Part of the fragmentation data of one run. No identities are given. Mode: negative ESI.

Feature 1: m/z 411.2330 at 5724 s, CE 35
281.314|13.3
323.150|7.4
339.309|100.0
353.309|6.6
365.146|17.4
367.219|56.2
368.129|6.6
373.081|8.4
391.426|21.9
393.373|77.6

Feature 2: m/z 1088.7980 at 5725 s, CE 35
713.575|6.0
750.401|6.9
758.665|6.1
759.456|5.3
760.472|7.8
838.677|5.8
839.322|4.7
1043.446|40.9
1044.661|100.0
1072.780|6.1

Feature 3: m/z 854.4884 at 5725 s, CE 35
478.557|5.5
479.379|3.9
524.187|24.2
525.302|7.3
701.485|3.9
758.433|5.7
759.509|12.7
808.430|71.4
809.533|100.0
836.429|3.9

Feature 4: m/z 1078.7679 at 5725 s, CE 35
748.460|36.7
749.569|100.0
750.586|92.4
770.747|2.2
915.096|2.6
1044.842|2.4

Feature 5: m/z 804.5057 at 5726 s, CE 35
592.748|2.6
714.855|2.7
744.598|4.7
759.561|42.3
760.620|100.0
762.421|4.0
770.359|3.6
777.254|2.6
778.344|2.8
788.478|17.0

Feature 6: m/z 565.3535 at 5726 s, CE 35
255.283|10.4
442.691|24.0
470.168|9.4
494.039|12.1
506.453|50.0
507.588|10.5
520.516|100.0
522.376|9.8
548.716|18.4
551.181|47.0

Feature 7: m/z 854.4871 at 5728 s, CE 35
478.289|12.9
479.350|6.7
524.074|20.4
525.134|10.1
555.591|7.9
683.377|6.6
799.011|10.6
808.503|35.0
809.556|100.0
837.410|11.2

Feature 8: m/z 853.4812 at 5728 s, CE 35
480.534|23.9
522.174|24.9
785.544|40.1
806.568|95.1
807.564|100.0
808.741|47.7
809.672|20.1
816.776|21.6
834.969|30.2
851.504|19.0

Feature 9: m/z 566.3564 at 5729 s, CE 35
265.300|54.5
284.937|23.8
345.097|21.4
423.666|18.2
462.456|44.8
470.481|23.7
506.313|36.0
520.169|57.7
522.373|100.0
548.628|87.3

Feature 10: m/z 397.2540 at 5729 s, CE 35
267.159|6.2
305.733|15.0
325.324|47.6
343.407|100.0
350.991|10.0
354.268|6.6
359.315|12.0
361.742|15.3
377.295|16.9
379.338|78.0

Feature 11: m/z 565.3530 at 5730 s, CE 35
349.365|2.3
506.705|2.8
507.449|100.0
549.609|5.6
550.482|2.5

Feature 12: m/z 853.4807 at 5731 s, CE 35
777.559|28.8
799.753|19.6
807.346|100.0
808.324|30.9
809.678|33.4
816.184|27.4
816.876|38.5
817.628|27.3
827.988|23.7
835.330|36.8

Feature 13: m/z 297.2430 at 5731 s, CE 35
171.212|2.3
199.233|7.0
205.215|2.5
215.255|3.1
253.271|49.9
255.226|27.8
261.921|2.5
263.302|14.0
281.341|100.0
283.715|15.6

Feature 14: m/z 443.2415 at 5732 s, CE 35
252.988|10.1
291.154|10.1
301.219|9.7
353.367|54.3
374.182|9.6
387.464|100.0
397.132|13.9
407.443|33.5
424.915|68.7
425.759|13.4

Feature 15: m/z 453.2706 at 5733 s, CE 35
407.333|100.0
435.040|5.1

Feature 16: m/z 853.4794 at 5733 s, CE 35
585.253|38.4
601.802|40.7
653.507|25.2
699.117|27.2
781.369|41.7
788.835|28.7
806.025|42.1
807.486|100.0
809.699|76.9
835.615|34.6

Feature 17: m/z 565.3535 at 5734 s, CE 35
507.433|100.0
521.615|5.0
523.532|3.2
548.787|2.1
549.518|8.1
550.145|4.0
552.214|2.5

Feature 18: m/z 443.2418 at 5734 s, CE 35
293.004|24.4
353.346|62.3
369.393|20.8
381.471|17.6
383.059|13.8
387.424|83.3
397.211|24.1
398.849|17.3
415.359|18.1
425.360|100.0

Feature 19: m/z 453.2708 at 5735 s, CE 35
407.349|100.0
435.044|4.0

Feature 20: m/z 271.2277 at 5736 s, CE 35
209.205|8.9
211.171|6.9
225.154|100.0
227.093|32.8
228.004|2.3
253.196|61.3
254.206|4.4
255.099|7.0

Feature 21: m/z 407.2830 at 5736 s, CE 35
329.351|2.3
343.381|5.9
389.367|100.0

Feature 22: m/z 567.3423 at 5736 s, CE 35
281.196|4.0
309.200|2.4
361.277|2.1
475.559|2.3
507.436|100.0
549.325|6.3

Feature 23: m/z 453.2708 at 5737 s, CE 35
200.966|2.1
408.396|100.0
436.090|4.4

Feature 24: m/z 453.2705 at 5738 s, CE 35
407.336|100.0
435.112|5.0

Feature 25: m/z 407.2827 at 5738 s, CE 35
329.485|2.6
343.466|6.8
389.349|100.0

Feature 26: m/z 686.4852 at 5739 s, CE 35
255.251|55.2
279.230|100.0
280.318|61.8
423.398|8.8
424.384|17.5
639.356|7.2
640.392|22.2
642.150|6.2
668.659|12.3
671.497|8.1

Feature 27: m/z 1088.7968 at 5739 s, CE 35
601.439|9.7
691.651|12.9
712.617|7.5
724.156|11.0
758.485|20.6
759.280|8.9
790.043|8.6
837.707|18.0
1043.807|100.0
1071.557|14.5

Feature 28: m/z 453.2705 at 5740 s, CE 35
407.710|14.9
408.343|100.0
410.064|2.3
436.044|8.0

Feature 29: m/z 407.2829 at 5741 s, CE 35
329.366|2.1
389.345|100.0

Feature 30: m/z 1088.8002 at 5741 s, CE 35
518.485|5.1
551.465|4.8
741.827|10.8
758.440|14.1
759.520|26.2
836.760|5.4
921.312|8.4
981.838|6.7
1009.701|3.5
1043.514|100.0

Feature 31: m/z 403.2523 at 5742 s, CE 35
148.943|7.4
289.064|8.5
291.173|7.1
313.058|6.0
318.889|4.8
339.412|20.7
357.319|11.9
361.381|5.5
385.225|49.7
387.417|100.0

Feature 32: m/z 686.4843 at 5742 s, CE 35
255.283|29.6
256.270|16.3
279.346|100.0
423.387|16.9
424.458|12.3
602.067|7.0
640.284|7.9
668.229|10.7
668.954|11.2
669.554|6.9

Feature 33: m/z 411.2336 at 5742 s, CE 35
281.243|20.8
339.345|100.0
357.417|29.8
365.213|25.2
366.806|27.6
390.411|12.8
391.653|19.0
392.414|58.6
393.312|41.9
395.277|21.6

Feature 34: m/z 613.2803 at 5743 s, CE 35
177.985|35.6
193.103|27.7
407.377|28.2
418.917|32.1
451.330|30.4
511.606|35.1
529.818|30.4
569.301|64.9
582.649|27.4
594.763|100.0

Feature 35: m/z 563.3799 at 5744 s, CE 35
269.064|100.0
270.037|7.9
311.073|2.2
413.213|2.3
431.214|16.0
432.242|2.7
443.331|4.8
517.175|5.9
544.070|2.9
545.115|3.8

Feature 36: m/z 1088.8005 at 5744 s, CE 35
539.251|33.1
758.807|58.8
831.400|26.4
845.257|21.1
920.249|30.5
985.146|28.8
1042.662|41.0
1043.325|53.1
1044.028|100.0
1071.987|21.9

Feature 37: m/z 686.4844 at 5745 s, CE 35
255.310|34.3
256.237|28.6
279.340|100.0
280.332|46.9
423.105|10.3
602.262|8.8
640.423|10.7
667.783|7.9
668.412|19.1
669.483|8.9

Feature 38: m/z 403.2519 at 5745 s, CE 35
241.154|10.0
339.418|15.0
356.947|13.1
359.386|30.7
366.875|8.4
367.683|7.8
369.342|7.3
385.232|83.1
385.868|6.3
387.422|100.0

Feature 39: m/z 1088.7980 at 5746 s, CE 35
531.335|10.0
742.424|9.9
759.634|18.3
760.371|14.5
900.855|11.4
930.538|13.8
1030.492|11.5
1043.813|98.4
1044.720|100.0
1072.343|14.9

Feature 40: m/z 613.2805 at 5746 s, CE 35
192.976|22.0
451.289|100.0
481.328|25.2
490.863|28.6
523.565|24.9
569.356|91.4
577.125|31.6
583.449|25.0
595.496|29.4
602.404|22.2

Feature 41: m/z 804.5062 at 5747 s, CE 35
535.369|3.3
682.738|2.5
742.471|4.7
743.566|2.6
744.784|3.7
759.615|72.0
760.526|100.0
777.408|4.1
778.429|2.8
788.507|29.6

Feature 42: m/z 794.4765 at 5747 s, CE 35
464.170|3.5
495.394|3.0
496.234|2.1
731.039|26.2
736.253|2.1
748.488|30.5
749.516|100.0
750.149|3.5
759.522|2.3
777.361|7.5

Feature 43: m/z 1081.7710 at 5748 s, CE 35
681.341|7.9
749.634|10.4
750.563|65.7
751.623|100.0
789.385|4.7
951.255|4.5
1037.614|4.3
1046.077|10.6
1063.757|4.2
1065.291|8.1

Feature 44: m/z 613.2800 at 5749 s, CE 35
188.147|20.3
407.366|31.4
408.218|20.6
419.143|18.1
451.270|100.0
577.547|24.2
581.357|24.5
583.251|18.4
595.078|52.5
596.219|26.2

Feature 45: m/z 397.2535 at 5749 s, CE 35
335.346|24.8
337.136|7.9
343.367|100.0
350.972|9.6
353.265|39.5
361.083|9.0
369.199|22.3
375.249|10.7
378.971|59.6
379.757|9.1

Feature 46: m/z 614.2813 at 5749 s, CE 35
193.154|27.0
382.847|19.1
407.297|48.5
420.129|36.9
451.316|100.0
452.227|71.3
568.028|22.3
570.448|33.3
595.590|28.0
596.325|90.7

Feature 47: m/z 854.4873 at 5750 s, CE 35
524.019|16.9
525.246|8.4
529.785|6.0
677.148|6.3
758.268|10.3
759.358|8.4
808.415|71.6
809.376|100.0
836.797|5.4
837.501|5.7

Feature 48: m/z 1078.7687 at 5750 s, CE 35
596.106|6.7
748.853|15.2
749.801|92.0
750.720|100.0
924.005|6.5
1034.764|12.5
1060.632|6.8
1062.776|4.2
1066.334|8.5
1067.310|7.1

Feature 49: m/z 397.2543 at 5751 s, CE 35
279.227|13.8
311.329|15.4
325.361|67.6
335.325|23.6
337.401|19.4
343.359|100.0
353.352|32.6
354.204|17.9
377.159|50.9
378.714|36.6

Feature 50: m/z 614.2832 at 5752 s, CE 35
226.191|24.2
341.303|26.0
342.729|29.5
408.418|60.4
451.363|50.1
452.340|100.0
512.370|26.0
568.384|28.5
569.339|34.8
596.685|46.1

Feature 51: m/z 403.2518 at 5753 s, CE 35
134.899|6.0
289.349|6.6
309.067|12.7
313.052|12.0
339.253|12.8
341.246|11.1
359.182|26.2
375.267|8.3
385.313|99.5
387.455|100.0

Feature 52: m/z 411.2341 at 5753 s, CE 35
339.400|100.0
357.441|16.0
365.194|16.1
367.212|45.1
374.852|14.3
390.465|12.8
391.407|28.4
392.414|37.4
393.318|36.1
394.966|30.2

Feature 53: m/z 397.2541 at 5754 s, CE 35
169.042|9.2
194.986|11.5
335.274|14.6
343.401|100.0
351.022|7.8
353.369|45.2
367.449|8.5
377.214|19.4
379.218|88.0
380.019|9.9

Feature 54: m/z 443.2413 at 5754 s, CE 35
251.137|19.8
353.349|20.6
354.130|21.7
381.316|28.6
387.375|91.6
397.119|16.6
399.210|54.2
407.168|57.9
424.665|34.7
425.344|100.0

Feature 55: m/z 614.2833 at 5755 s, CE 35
389.175|49.9
392.324|50.3
407.147|71.6
423.242|51.2
451.426|70.9
452.212|66.0
568.400|100.0
569.392|68.7
582.099|45.0
596.545|86.8

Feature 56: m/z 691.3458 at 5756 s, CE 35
581.134|92.3
583.063|63.0
613.347|100.0
644.824|91.0
646.696|66.0
647.626|96.4
654.452|66.1
655.534|46.2
673.621|63.2
684.974|41.2

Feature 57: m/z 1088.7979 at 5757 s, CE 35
560.164|27.3
591.333|23.0
716.854|21.9
740.561|31.5
760.372|63.2
789.764|80.4
880.949|22.1
1043.606|81.9
1044.794|100.0
1072.312|45.5

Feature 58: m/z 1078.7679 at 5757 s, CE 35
748.591|25.3
749.640|55.0
750.553|100.0
955.091|2.8
993.764|3.1
1012.176|3.2

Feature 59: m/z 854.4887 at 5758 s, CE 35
478.384|14.1
479.404|8.1
524.301|21.7
525.292|8.3
555.339|7.0
759.388|9.0
808.473|97.8
809.557|100.0
811.324|13.4
837.412|6.1

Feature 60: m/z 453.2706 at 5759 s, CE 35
407.352|100.0
435.247|3.3

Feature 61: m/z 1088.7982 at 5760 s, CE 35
551.237|12.0
617.695|11.9
760.433|46.7
776.275|12.5
777.966|35.7
790.364|41.7
1043.682|19.3
1044.698|100.0
1045.364|13.8
1072.438|39.2

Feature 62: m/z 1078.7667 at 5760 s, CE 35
481.053|3.6
595.938|3.2
670.800|4.5
748.752|15.3
749.875|20.9
750.611|100.0
1024.183|4.2
1062.289|7.3
1064.163|3.3
1072.707|5.1

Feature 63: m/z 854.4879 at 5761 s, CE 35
479.039|5.6
524.185|17.3
525.178|18.4
701.526|6.1
759.412|7.0
793.548|5.7
808.398|64.4
809.449|100.0
811.469|7.1
837.108|6.4

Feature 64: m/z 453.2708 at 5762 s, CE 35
407.341|100.0
434.972|4.4

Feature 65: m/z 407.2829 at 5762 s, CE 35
329.393|2.4
343.397|8.8
360.990|2.0
389.340|100.0

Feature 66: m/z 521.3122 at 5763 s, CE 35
175.019|3.1
361.350|13.6
429.355|67.7
447.369|100.0
467.321|10.4
477.547|4.2
502.387|6.9
503.486|12.9
504.511|4.0
505.445|6.6

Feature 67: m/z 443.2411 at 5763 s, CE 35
151.012|9.9
179.076|8.8
253.318|8.2
293.234|19.3
327.398|12.2
387.413|100.0
389.385|24.8
397.023|15.1
407.384|24.3
424.830|42.8

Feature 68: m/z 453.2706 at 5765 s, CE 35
407.391|100.0
435.144|4.5

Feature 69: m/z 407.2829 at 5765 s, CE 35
329.441|2.3
343.415|8.5
389.348|100.0

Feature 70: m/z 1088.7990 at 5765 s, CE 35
520.713|28.7
551.279|15.3
712.671|20.5
713.576|46.8
740.681|23.1
757.946|17.2
758.660|40.1
887.191|16.7
1043.545|100.0
1071.704|15.5

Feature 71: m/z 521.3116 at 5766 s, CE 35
175.133|2.8
361.384|8.1
429.414|65.5
447.417|100.0
467.467|7.4
477.533|3.6
503.041|8.7
503.735|9.6
504.766|8.1
505.573|4.8

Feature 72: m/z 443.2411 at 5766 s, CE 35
293.106|52.1
353.368|44.0
371.200|45.7
387.333|100.0
389.294|38.8
399.477|69.0
407.316|69.3
425.130|78.2
425.820|45.6
439.040|65.9

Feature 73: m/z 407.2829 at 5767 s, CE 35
343.413|7.1
389.375|100.0

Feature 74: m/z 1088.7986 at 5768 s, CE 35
491.185|5.4
726.460|5.8
741.085|18.8
758.352|14.4
759.491|11.1
776.026|5.3
789.588|8.0
1042.448|5.5
1043.669|100.0
1071.604|6.8

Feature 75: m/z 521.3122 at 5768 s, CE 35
175.101|5.2
361.409|11.5
429.456|57.3
447.435|100.0
467.398|4.9
502.392|3.7
503.489|12.3
505.396|5.2

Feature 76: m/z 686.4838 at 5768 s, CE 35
279.274|100.0
280.261|79.2
423.083|14.2
424.435|7.8
602.186|7.6
625.296|10.8
640.092|16.4
640.757|6.7
668.260|23.7
669.167|8.2

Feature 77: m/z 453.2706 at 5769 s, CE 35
407.495|9.4
408.376|100.0
435.701|3.5

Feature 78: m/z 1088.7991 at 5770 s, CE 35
490.179|8.3
712.722|12.1
713.542|13.7
741.463|19.2
758.566|11.5
759.640|21.1
789.601|15.1
790.414|16.7
1042.750|43.4
1043.619|100.0

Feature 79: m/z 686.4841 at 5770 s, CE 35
255.290|23.3
279.322|100.0
423.238|11.9
424.414|10.3
540.137|4.2
602.011|7.4
625.283|8.1
668.477|19.7
669.571|10.3
671.523|3.7

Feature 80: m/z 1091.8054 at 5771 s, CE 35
424.843|27.1
714.648|31.6
760.716|30.9
928.894|23.9
1006.835|34.3
1044.691|100.0
1045.916|76.0
1071.662|54.7
1072.464|24.6
1087.099|24.3

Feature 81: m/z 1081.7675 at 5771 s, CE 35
497.693|5.5
597.287|9.9
748.544|20.6
749.528|41.5
750.575|100.0
751.530|78.0
839.470|6.1
866.000|5.2
1060.541|5.4
1063.337|5.4

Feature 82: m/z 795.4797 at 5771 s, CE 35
319.261|2.4
464.260|6.4
535.597|3.6
715.442|4.4
731.136|57.0
734.934|3.0
748.751|33.2
749.632|100.0
776.710|3.5
777.557|9.2

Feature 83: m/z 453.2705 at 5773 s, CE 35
407.325|11.4
408.359|100.0

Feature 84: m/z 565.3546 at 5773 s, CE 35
269.234|81.4
271.253|27.5
431.175|31.4
505.391|53.1
519.629|70.0
521.387|62.3
547.259|100.0
549.768|26.8
550.477|30.0
561.068|31.7

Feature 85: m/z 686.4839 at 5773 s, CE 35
255.282|24.0
256.286|8.8
279.255|100.0
280.280|31.2
423.205|9.8
424.304|7.2
624.842|4.3
667.977|8.3
668.612|5.1
671.310|3.9

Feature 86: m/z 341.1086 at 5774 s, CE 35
113.050|23.1
118.910|9.9
143.098|17.9
178.977|66.2
198.981|20.5
295.021|9.8
297.135|32.2
322.287|27.0
323.336|100.0
324.992|31.1

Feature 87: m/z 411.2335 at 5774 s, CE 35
281.330|24.1
295.094|14.8
331.343|9.7
339.381|100.0
352.861|12.9
357.420|28.9
367.121|29.1
375.312|9.0
392.312|47.1
393.359|63.4

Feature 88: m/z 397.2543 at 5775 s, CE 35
194.841|19.8
251.092|8.1
335.266|12.3
343.325|40.5
353.179|40.5
355.316|9.8
376.313|10.0
378.299|16.4
379.304|100.0
380.088|19.5

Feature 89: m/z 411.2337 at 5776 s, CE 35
319.107|8.2
339.306|100.0
349.317|9.5
353.301|6.4
357.291|13.2
365.346|8.6
390.386|28.7
391.809|11.8
393.467|40.0
395.065|14.5

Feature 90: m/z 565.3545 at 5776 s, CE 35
269.167|38.8
270.263|39.6
329.409|27.8
433.368|25.2
519.430|100.0
521.265|62.9
523.646|35.0
527.147|28.6
541.763|40.2
547.474|80.9

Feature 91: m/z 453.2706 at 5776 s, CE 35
408.439|100.0
436.017|6.7

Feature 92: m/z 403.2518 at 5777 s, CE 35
149.048|15.3
151.066|8.4
340.670|8.9
357.160|10.5
359.192|28.5
369.378|7.9
371.394|11.7
384.204|24.0
385.348|98.2
387.428|100.0

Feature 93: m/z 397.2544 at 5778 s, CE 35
342.725|10.9
343.427|100.0
353.195|23.8
354.908|9.2
359.270|12.1
361.686|30.1
377.230|14.5
379.206|87.8
380.046|17.0
381.402|9.2

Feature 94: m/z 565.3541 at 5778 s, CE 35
269.196|88.0
271.080|67.6
361.048|46.5
491.382|34.9
503.651|37.1
519.444|94.5
521.153|100.0
530.362|39.7
547.548|56.3
549.176|42.0

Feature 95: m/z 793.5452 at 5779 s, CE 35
381.045|12.7
389.395|15.6
493.314|18.6
637.217|11.3
705.752|11.3
747.605|22.6
749.460|16.7
757.420|15.1
761.790|13.5
775.496|100.0

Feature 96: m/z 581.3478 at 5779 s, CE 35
326.960|11.2
479.219|10.3
527.254|10.8
534.921|30.1
535.557|100.0
537.485|20.3
544.990|15.1
562.581|10.4
565.220|21.8
566.779|15.3

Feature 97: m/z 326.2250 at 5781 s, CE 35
134.967|100.0
174.069|29.5
175.034|23.4
183.051|27.4
184.082|28.6
185.110|9.4
189.023|19.9
242.170|30.0
257.192|24.3
258.279|6.9

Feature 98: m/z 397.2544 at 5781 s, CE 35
281.228|7.1
312.200|12.0
325.339|15.2
343.398|100.0
350.969|12.5
353.273|37.5
362.090|5.9
366.872|6.6
379.237|56.8
379.964|13.7

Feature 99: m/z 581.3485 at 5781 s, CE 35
351.353|15.0
381.252|13.4
407.272|18.7
479.532|13.2
517.713|11.6
535.365|100.0
537.876|10.8
563.334|28.8
564.453|17.3
573.453|10.5

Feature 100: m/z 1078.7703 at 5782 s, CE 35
748.467|13.4
749.582|41.1
750.609|100.0
992.567|2.4

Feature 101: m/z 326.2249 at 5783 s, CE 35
135.041|100.0
174.066|36.3
175.098|10.9
183.014|30.9
184.127|9.5
189.156|18.1
242.156|33.4
257.164|22.1
258.310|6.7
298.316|6.5

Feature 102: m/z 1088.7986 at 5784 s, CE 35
537.536|9.9
649.618|8.5
762.278|25.7
790.783|10.0
900.212|16.1
944.505|7.0
1044.712|100.0
1072.270|16.6
1072.999|15.5
1075.041|18.2

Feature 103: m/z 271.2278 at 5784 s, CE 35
128.860|3.8
198.158|4.8
225.161|100.0
227.962|4.2
229.048|4.9
245.188|5.0
251.140|5.5
253.135|56.1
254.285|6.9
255.195|4.3

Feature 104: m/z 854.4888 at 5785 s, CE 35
478.573|16.6
524.167|17.4
525.208|15.6
554.267|6.8
601.314|6.4
758.250|6.0
759.412|5.9
808.534|41.6
809.538|100.0
811.525|18.0

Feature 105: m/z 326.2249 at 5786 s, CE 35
135.039|100.0
174.060|23.6
175.076|15.1
183.057|25.9
184.082|10.9
185.019|4.4
189.112|28.0
242.188|30.7
257.174|29.9
258.234|4.3

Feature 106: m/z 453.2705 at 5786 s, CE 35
407.394|100.0
435.048|5.7

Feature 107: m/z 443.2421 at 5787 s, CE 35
259.259|14.2
292.977|12.8
353.373|32.6
373.396|8.5
387.362|100.0
388.460|11.5
399.139|21.2
407.452|26.8
424.385|9.3
425.237|36.3

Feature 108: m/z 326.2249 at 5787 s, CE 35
134.982|100.0
136.058|49.6
173.980|31.9
175.096|29.7
185.092|24.8
189.120|21.0
242.289|21.1
243.158|24.1
258.179|36.8
309.318|61.3

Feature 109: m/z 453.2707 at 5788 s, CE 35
407.341|100.0
435.119|4.4

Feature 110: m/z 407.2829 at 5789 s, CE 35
389.372|100.0

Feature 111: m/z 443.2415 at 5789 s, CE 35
293.077|12.7
349.186|11.3
353.208|49.2
387.323|100.0
388.456|13.7
397.126|19.4
406.239|12.1
407.259|37.8
414.924|20.8
424.907|29.0

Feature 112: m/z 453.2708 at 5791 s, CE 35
407.356|100.0
434.927|5.3

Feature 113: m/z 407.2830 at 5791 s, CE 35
343.343|7.8
389.337|100.0

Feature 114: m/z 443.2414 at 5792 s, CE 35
213.153|27.6
293.071|47.4
353.389|72.9
371.416|16.7
387.428|100.0
389.335|40.0
397.276|37.1
399.490|28.1
407.326|44.7
425.041|53.9

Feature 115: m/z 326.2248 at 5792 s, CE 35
135.038|100.0
135.919|33.7
174.110|15.8
175.111|24.1
185.016|28.6
242.195|15.1
243.245|24.5
257.186|19.0
258.132|35.2
309.311|53.9

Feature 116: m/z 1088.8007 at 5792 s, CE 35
547.299|23.4
552.614|18.1
603.291|18.1
625.395|30.7
712.889|16.6
758.776|27.7
759.682|20.2
1042.554|19.8
1043.756|100.0
1082.030|26.6

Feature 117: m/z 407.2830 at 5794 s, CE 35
329.336|2.3
343.391|7.1
389.336|100.0

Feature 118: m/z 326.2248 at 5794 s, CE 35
134.966|100.0
136.041|36.3
174.015|18.0
175.021|21.8
185.067|14.7
189.065|19.6
242.128|15.1
243.203|15.9
257.202|21.0
258.247|24.1

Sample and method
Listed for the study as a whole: Petroselinum crispum, blank sample
Instrument: LTQ-FT (Thermo Fisher Scientific)
Run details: treatment: cultivation shelf grown, 15N labeled; organism: Petroselinum crispum; cultivar: Paramount; tissue: root
Data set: LC-MS analysis of parsley
Repository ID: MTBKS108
